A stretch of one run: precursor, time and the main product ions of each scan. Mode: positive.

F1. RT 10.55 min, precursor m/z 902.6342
899.9359|6; 885.7888|30; 867.7792|3; 631.5651|8; 605.7206|4; 605.5152|6; 605.3281|9; 605.1466|5; 604.9478|12; 604.5706|9; 603.5322|100; 601.6101|5; 575.5022|9; 339.2889|7; 265.2516|8

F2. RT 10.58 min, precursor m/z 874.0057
857.7289|6; 856.7561|20; 838.7176|6; 617.5172|5; 604.5539|20; 604.5300|40; 603.5345|68; 602.5239|18; 601.5051|19; 600.5190|9; 591.5279|43; 577.5386|6; 577.5225|19; 576.5028|21; 575.4995|100; 574.5010|33; 573.4955|17; 551.5181|9; 550.4913|24; 549.4981|14; 313.2739|6; 265.2509|8

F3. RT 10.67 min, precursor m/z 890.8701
887.9724|4; 873.7922|15; 631.5668|11; 619.5668|8; 617.5500|37; 605.5482|24; 603.5336|69; 591.5334|100; 589.5193|21; 577.5184|38; 575.5049|5; 565.5208|6; 563.5040|19; 265.2530|5

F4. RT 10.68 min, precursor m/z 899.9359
890.8160|17; 883.7596|16; 882.7363|11; 881.7845|14; 631.5718|14; 629.5403|12; 627.5349|16; 626.5267|12; 617.5489|100; 605.5604|9; 604.5474|10; 603.5344|94; 602.5031|12; 601.5184|42; 600.5036|11; 591.5351|45; 589.5270|10; 578.5248|10; 577.5243|73; 576.5088|30; 575.5017|24; 563.5010|15

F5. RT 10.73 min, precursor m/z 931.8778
928.8613|6; 914.8163|65; 896.8029|15; 658.5787|25; 657.5734|25; 656.5659|14; 632.5649|100; 631.5596|90; 630.5507|57; 629.5438|28; 628.5309|13; 608.5593|56; 607.5580|75; 606.5528|64; 605.5446|42; 604.5364|47; 603.5327|25; 580.5281|22; 579.5255|33; 578.5225|21; 577.5211|6; 290.2570|6

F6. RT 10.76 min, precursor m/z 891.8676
874.7847|6; 620.5731|3; 618.5521|14; 617.5494|7; 606.5523|14; 605.5513|7; 604.5386|45; 603.5342|22; 592.5377|100; 591.5346|51; 590.5190|13; 589.5150|6; 578.5216|13; 577.5141|7; 566.5184|5; 565.5195|3; 564.5062|4

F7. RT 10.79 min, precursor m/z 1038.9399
1038.9520|100; 985.7542|1; 978.8114|2; 937.8116|5; 904.8688|2; 904.8390|8; 904.8046|4; 714.4930|2; 632.6024|2; 631.5804|5; 605.5598|3; 605.5384|3; 603.5461|4; 151.0818|1; 102.1296|11; 88.1130|5; 74.0965|1

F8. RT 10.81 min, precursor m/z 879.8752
877.0089|3; 862.7889|6; 608.5669|5; 606.5530|94; 605.5495|57; 580.5357|96; 579.5329|66; 578.5213|100; 577.5178|68; 552.5065|12; 551.5024|7; 550.4900|3

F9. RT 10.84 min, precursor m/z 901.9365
885.8012|3; 884.7766|11; 631.5696|4; 630.5557|5; 629.5438|5; 628.5414|7; 619.5660|7; 604.5374|25; 603.5347|100; 602.5205|42; 601.5181|19; 578.5230|26; 577.5199|18; 576.5081|5; 575.4995|4; 339.2944|3

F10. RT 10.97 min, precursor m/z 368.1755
323.3122|8; 313.2919|5; 256.2183|4; 215.1790|6; 90.1144|7; 89.1166|48; 88.1120|100

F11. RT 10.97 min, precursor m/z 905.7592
888.8124|8; 632.5702|21; 631.5681|9; 606.5538|100; 605.5499|63; 604.5395|59; 603.5359|32; 578.5237|22; 577.5193|14

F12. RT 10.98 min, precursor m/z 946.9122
929.8394|37; 675.6214|16; 673.6094|20; 661.6082|21; 660.6026|15; 659.5882|21; 647.5893|100; 646.5858|77; 645.5738|43; 644.5672|19; 633.5715|31; 632.5684|24; 631.5630|20; 621.5714|19; 620.5701|21; 619.5569|39; 618.5548|31; 605.5387|21; 604.5391|22; 593.5433|14; 591.5334|16; 590.5255|13

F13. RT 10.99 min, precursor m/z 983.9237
966.8566|100; 948.8475|16; 710.6143|19; 684.5998|73; 683.5970|34; 682.5845|30; 681.5800|14; 660.5996|100; 659.5961|55; 658.5833|10; 656.5690|24; 655.5630|13; 632.5679|27; 631.5648|15; 628.5365|21; 627.5328|12; 606.5536|49; 605.5489|32; 604.5355|13; 603.5334|8; 578.5212|8; 339.2887|8

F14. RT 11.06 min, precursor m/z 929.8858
912.8118|30; 658.5853|4; 656.5662|9; 655.5697|5; 632.5722|7; 631.5689|8; 630.5538|100; 629.5510|52; 628.5410|5; 606.5529|20; 605.5518|12; 604.5379|60; 603.5361|36; 602.5215|4; 578.5215|12; 577.5181|7; 339.2874|5

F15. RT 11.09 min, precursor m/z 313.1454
313.1461|28; 296.1977|6; 296.1756|3; 295.2230|5; 269.0257|3; 231.2206|4; 212.1359|6; 205.0855|32; 149.0213|100; 91.0540|65; 81.0643|4

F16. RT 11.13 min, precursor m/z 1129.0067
1129.0085|100; 1111.9875|3; 1043.8884|1; 883.7815|2; 857.7621|6; 855.7418|8; 837.7458|1; 829.7295|16; 811.7264|1; 605.5464|1; 603.5332|11; 601.5178|6; 578.5211|1; 577.5192|10; 575.5012|20; 573.4863|7; 549.4887|4; 547.4700|6

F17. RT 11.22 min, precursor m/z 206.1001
189.1061|5; 189.0692|5; 188.9923|28; 177.1267|5; 171.9647|36; 171.0991|39; 165.0073|20; 164.9532|35; 164.0802|13; 150.0253|100; 149.0234|80; 129.9487|29; 121.0242|4; 119.0285|24; 116.0526|18; 88.1127|6

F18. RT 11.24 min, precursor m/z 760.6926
760.6995|48; 758.1377|4; 743.6929|7; 743.6368|4; 383.3681|20; 369.3523|93; 301.2853|4; 184.0722|100

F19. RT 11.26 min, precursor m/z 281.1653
281.1648|22; 207.0923|18; 206.0861|8; 205.0835|4; 151.0279|100; 150.0260|81; 149.0220|59; 122.0324|4

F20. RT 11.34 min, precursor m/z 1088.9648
1088.9594|100; 1071.9208|11; 1006.8792|2; 789.6758|5; 765.6782|1; 737.6381|1; 715.6567|12; 713.6463|1; 679.5650|1; 677.5524|5; 451.4141|1; 339.2828|1

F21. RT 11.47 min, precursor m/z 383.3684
383.3637|100; 365.3347|2; 313.2846|10; 301.2894|19; 301.1404|51; 287.2742|5; 257.2262|2; 243.2112|2; 229.1948|2; 219.2104|3; 189.1608|4; 175.1463|4; 163.1463|3; 161.1325|2; 149.1339|3; 147.1156|4; 135.1164|2; 121.1016|3; 119.0835|2; 102.1254|2; 95.0839|2; 81.0719|3

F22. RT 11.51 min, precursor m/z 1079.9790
1079.9659|100; 1062.9606|4; 1021.9029|27; 1019.9020|36; 994.8799|58; 780.6777|2; 700.6228|2

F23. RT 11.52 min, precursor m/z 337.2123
337.2170|63; 236.1437|5; 59.0630|100

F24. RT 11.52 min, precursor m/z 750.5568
750.5544|59; 733.6819|11; 369.3518|100; 88.1127|4

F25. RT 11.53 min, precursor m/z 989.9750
986.7631|5; 972.9061|16; 718.6793|14; 717.6756|5; 716.6631|45; 715.6598|22; 690.6464|100; 689.6432|70; 688.6323|15; 687.6294|6; 662.6167|7; 661.6120|4; 606.5529|13; 605.5507|8; 604.5379|58; 603.5343|47; 578.5219|43; 577.5190|35; 576.5062|8; 575.5027|6

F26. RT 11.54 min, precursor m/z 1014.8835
1011.6996|6; 997.9171|29; 743.6923|6; 741.6750|5; 715.6582|100; 713.6454|5; 689.6445|6; 687.6290|20; 659.5989|4; 631.5660|17; 605.5465|6; 603.5331|72; 575.5038|4; 377.3779|4; 265.2524|4

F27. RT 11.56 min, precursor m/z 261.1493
226.1800|6; 213.0914|6; 160.0022|48; 159.0335|21; 142.0320|40; 141.0041|10; 139.9974|40; 98.9839|19; 98.9740|100; 71.9518|4

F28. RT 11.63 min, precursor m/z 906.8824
889.8425|11; 661.6387|3; 647.6332|5; 635.6364|13; 633.6073|65; 632.5689|7; 621.6157|6; 619.6010|3; 607.5582|100; 606.5535|58; 605.5457|84; 604.5366|25; 603.5320|7; 579.5306|17; 578.5213|10; 577.5197|17; 549.4843|3

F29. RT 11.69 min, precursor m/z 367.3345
322.3078|3; 89.1160|35; 88.1128|100

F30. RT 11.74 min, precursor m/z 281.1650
281.1659|23; 207.0910|20; 206.0880|9; 205.0868|4; 151.0278|100; 150.0261|85; 149.0238|60; 123.0319|4; 122.0329|4; 121.0279|5

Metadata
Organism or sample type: Homo sapiens
Medium: delipidated serum DMEM
Strain: HuH-7_Lok
Treatment: BSA-oleate
Dose: 200 µM oleate for 24 h
Genotype: PPP1R3B knockdown (shRNA)
Material: HuH-7_Lok liver cell line cells
Dataset: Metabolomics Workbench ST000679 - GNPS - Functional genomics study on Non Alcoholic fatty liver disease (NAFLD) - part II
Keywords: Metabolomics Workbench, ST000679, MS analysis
